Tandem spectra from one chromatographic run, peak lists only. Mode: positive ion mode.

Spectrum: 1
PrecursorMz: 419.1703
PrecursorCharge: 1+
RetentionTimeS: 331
|Mass|Abund|
|---|---|
|335.1491|100.00|
|377.1596|87.55|
|167.0703|87.45|
|359.1490|76.95|
|168.0781|48.34|
|345.1330|38.40|
|369.1335|30.44|
|373.1283|25.00|
|192.0781|23.75|
|299.1277|21.77|
|330.1100|19.35|
|354.1100|18.95|
|327.1227|18.85|
|344.1256|18.15|
|331.1171|17.97|
|355.1174|17.64|
|303.1223|15.45|
|378.1632|15.28|
|139.0755|14.75|
|313.1068|13.99|
|336.1526|13.07|
|360.1526|12.82|
|317.1386|12.47|
|193.0859|12.21|
|135.0441|11.84|
|169.0858|10.89|
|312.0994|10.85|
|302.1147|10.60|
|191.0704|10.27|
|296.1042|10.03|
|288.0991|9.86|
|339.0862|9.82|
|211.0965|9.24|
|209.0809|8.95|
|358.1044|7.07|
|285.1117|6.77|

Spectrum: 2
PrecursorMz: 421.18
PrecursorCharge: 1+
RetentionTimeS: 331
|Mass|Abund|
|---|---|
|336.1525|100.00|
|378.1630|91.31|
|360.1523|85.74|
|167.0703|76.76|
|168.0756|70.51|
|346.1361|38.38|
|370.1368|36.43|
|337.1546|34.86|
|379.1658|34.18|
|169.0825|33.91|
|345.1297|29.35|
|374.1317|28.91|
|332.1200|27.03|
|361.1550|26.25|
|331.1139|26.12|
|335.1491|25.68|
|300.1309|25.12|
|356.1198|24.60|
|355.1137|23.86|
|193.0828|22.71|
|328.1261|21.72|
|192.0770|21.37|
|314.1103|20.51|
|313.1035|19.76|
|304.1257|19.06|
|303.1197|16.36|
|139.0754|13.78|
|318.1417|13.68|
|135.0442|13.66|
|297.1074|13.02|
|340.0894|12.88|
|359.1491|11.99|
|359.1074|11.31|
|289.1026|11.29|
|347.1392|11.28|
|371.1395|11.22|

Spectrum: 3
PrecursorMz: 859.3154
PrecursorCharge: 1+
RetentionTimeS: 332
|Mass|Abund|
|---|---|
|441.1521|100.00|
|442.1552|16.54|
|232.0706|14.90|
|409.1261|10.03|
|367.1151|5.77|
|423.1420|4.46|

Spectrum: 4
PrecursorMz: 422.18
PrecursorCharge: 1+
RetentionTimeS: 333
|Mass|Abund|
|---|---|
|337.1551|100.00|
|379.1659|93.55|
|361.1553|78.52|
|167.0705|57.42|
|168.0753|55.96|
|347.1392|36.72|
|371.1398|32.06|
|336.1529|29.20|
|375.1346|28.76|
|346.1333|27.00|
|169.0766|25.42|
|356.1168|24.13|
|332.1171|22.16|
|333.1233|20.57|
|329.1294|20.56|
|357.1235|20.03|
|380.1685|19.73|
|301.1344|19.32|
|338.1576|19.09|
|192.0776|17.68|
|362.1582|17.18|
|170.0830|16.55|
|315.1134|16.52|
|193.0832|16.46|
|314.1071|15.04|
|335.1498|14.71|
|304.1226|14.65|
|378.1635|13.64|
|305.1285|13.57|
|360.1533|12.85|
|139.0755|12.50|
|319.1444|12.40|
|194.0860|11.79|
|135.0443|11.54|
|341.0927|11.17|
|331.1129|10.31|

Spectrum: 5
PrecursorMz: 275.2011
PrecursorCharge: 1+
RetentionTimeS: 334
|Mass|Abund|
|---|---|
|149.0962|100.00|
|133.1014|80.03|
|275.2008|77.29|
|105.0703|72.07|
|119.0858|71.92|
|147.1170|65.92|
|107.0859|52.64|
|79.0548|50.73|
|67.0549|45.70|
|81.0705|45.09|
|93.0704|42.80|
|91.0548|37.94|
|109.1015|37.70|
|145.1013|32.86|
|55.0550|30.05|
|121.1014|26.46|
|95.0861|25.61|
|159.1169|24.71|
|69.0706|24.38|
|229.1953|23.93|
|131.0859|21.89|
|161.1324|20.65|
|83.0861|18.96|
|107.0496|17.50|
|117.0701|14.64|
|257.1904|14.44|
|97.0653|13.13|
|227.0358|12.92|
|173.1325|12.45|
|125.0964|11.93|
|97.1016|11.59|
|55.0186|11.55|
|135.0808|11.29|
|135.1169|10.25|
|71.0498|9.25|
|157.1013|7.35|

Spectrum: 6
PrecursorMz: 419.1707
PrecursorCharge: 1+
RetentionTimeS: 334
|Mass|Abund|
|---|---|
|335.1491|100.00|
|377.1595|83.98|
|167.0704|82.08|
|359.1492|74.32|
|168.0782|45.97|
|369.1337|33.06|
|345.1328|31.01|
|299.1280|22.58|
|373.1281|21.45|
|344.1243|20.37|
|354.1100|20.00|
|327.1223|19.87|
|355.1169|19.02|
|331.1169|17.52|
|192.0785|17.03|
|330.1102|15.73|
|360.1534|15.58|
|378.1624|14.50|
|303.1219|13.20|
|336.1530|13.12|
|313.1069|11.92|
|169.0860|11.60|
|193.0853|11.52|
|139.0752|10.34|
|317.1403|10.11|
|135.0438|9.83|
|191.0705|9.70|
|312.0994|9.64|
|302.1155|9.31|
|358.1046|9.22|
|296.1041|8.94|
|288.0998|8.87|
|339.0857|7.35|
|211.0965|7.28|
|401.1596|6.77|
|209.0807|6.63|

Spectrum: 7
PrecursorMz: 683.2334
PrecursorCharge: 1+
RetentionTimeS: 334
|Mass|Abund|
|---|---|
|393.0970|100.00|
|563.1915|64.06|
|485.1599|62.40|
|545.1813|35.57|
|503.1705|23.55|
|605.2025|23.52|
|564.1968|18.63|
|394.1003|17.46|
|379.0818|15.95|
|411.1079|14.45|
|486.1637|11.93|
|513.1566|10.45|
|531.1647|10.23|
|471.1442|9.67|
|546.1852|9.58|
|179.0703|9.29|
|453.1322|8.57|
|407.1132|7.82|
|439.1048|7.57|
|606.2068|6.07|
|581.2010|5.14|
|504.1718|4.77|
|165.0551|4.76|
|361.0701|4.53|
|285.0393|4.19|
|151.0755|4.18|

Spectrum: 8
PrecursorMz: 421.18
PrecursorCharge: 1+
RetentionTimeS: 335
|Mass|Abund|
|---|---|
|336.1528|100.00|
|378.1633|89.45|
|360.1527|82.86|
|167.0705|74.76|
|168.0755|68.02|
|346.1362|44.60|
|370.1372|34.42|
|337.1549|34.18|
|361.1555|32.37|
|169.0827|32.13|
|379.1655|31.88|
|345.1301|30.05|
|374.1322|29.13|
|335.1491|27.95|
|355.1137|25.81|
|331.1140|25.27|
|300.1311|24.52|
|328.1264|24.41|
|356.1196|24.35|
|332.1203|22.72|
|193.0829|22.39|
|192.0776|21.75|
|314.1098|18.51|
|313.1035|17.13|
|303.1195|16.66|
|139.0756|16.65|
|304.1257|14.60|
|297.1077|13.46|
|359.1082|12.78|
|340.0900|12.70|
|359.1500|12.23|
|318.1423|12.08|
|135.0443|11.39|
|347.1391|11.32|
|289.1030|11.25|
|371.1395|10.83|

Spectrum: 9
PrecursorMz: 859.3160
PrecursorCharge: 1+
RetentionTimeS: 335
|Mass|Abund|
|---|---|
|441.1523|100.00|
|232.0703|14.98|
|442.1573|12.84|
|409.1270|11.50|
|367.1156|5.33|
|387.1445|4.52|

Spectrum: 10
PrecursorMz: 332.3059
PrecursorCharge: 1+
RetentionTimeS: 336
|Mass|Abund|
|---|---|
|60.0563|100.00|
|81.0703|51.95|
|69.0704|31.18|
|196.1808|25.29|
|95.0858|12.54|
|72.0562|9.28|
|332.3058|8.56|
|137.1324|5.54|

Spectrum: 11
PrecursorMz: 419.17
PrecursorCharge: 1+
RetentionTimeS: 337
|Mass|Abund|
|---|---|
|335.1489|100.00|
|167.0702|92.87|
|377.1595|90.33|
|359.1485|70.21|
|168.0781|42.53|
|345.1334|36.74|
|369.1332|33.42|
|192.0782|25.63|
|373.1281|23.83|
|299.1279|22.39|
|354.1099|21.69|
|344.1253|21.51|
|330.1098|19.96|
|327.1222|18.73|
|303.1224|17.52|
|355.1167|17.30|
|331.1170|16.91|
|313.1074|16.44|
|378.1621|15.23|
|360.1530|15.20|
|336.1516|14.95|
|139.0753|13.51|
|135.0440|13.05|
|317.1382|12.78|
|211.0963|11.72|
|193.0853|11.07|
|302.1142|10.80|
|169.0857|10.31|
|191.0704|10.02|
|312.0998|9.99|
|296.1037|9.93|
|288.0984|9.92|
|209.0804|9.09|
|339.0864|9.03|
|419.1689|8.82|
|181.0860|7.70|

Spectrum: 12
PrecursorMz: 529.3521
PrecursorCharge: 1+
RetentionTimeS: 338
|Mass|Abund|
|---|---|
|529.3510|100.00|
|413.2661|47.39|
|497.3241|34.52|
|329.2078|28.71|
|245.1521|24.82|
|177.0881|23.34|
|345.2028|18.20|
|261.1463|18.15|
|229.1204|15.34|
|397.2703|15.10|
|511.3382|14.43|
|479.3120|14.32|
|429.2601|12.98|
|313.1776|12.90|
|414.2681|11.21|
|205.1207|5.66|
|498.3285|5.50|
|313.2129|5.11|
|395.2556|4.98|
|165.0889|4.82|
|259.1672|4.70|
|175.1097|4.45|
|330.2147|4.35|
|69.0704|4.28|
|203.1033|4.13|
|359.2171|4.09|
|166.0967|4.08|
|427.2827|4.07|
|191.1042|3.98|
|343.2227|3.78|
|275.1616|3.62|
|327.1911|3.54|
|465.2898|3.53|
|471.3067|2.94|
|162.8522|2.84|
|249.1468|2.74|

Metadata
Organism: Euphorbiaceae
Acquired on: Q-Exactive Plus
Preparation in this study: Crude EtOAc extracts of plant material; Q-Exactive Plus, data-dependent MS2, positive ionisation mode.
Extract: ethyl acetate
Method: Q-Exactive Plus, ddMS2, positive mode
Material: plant crude extract
Setting: New Caledonia
Dataset: New Caledonian Euphorbiaceae part1
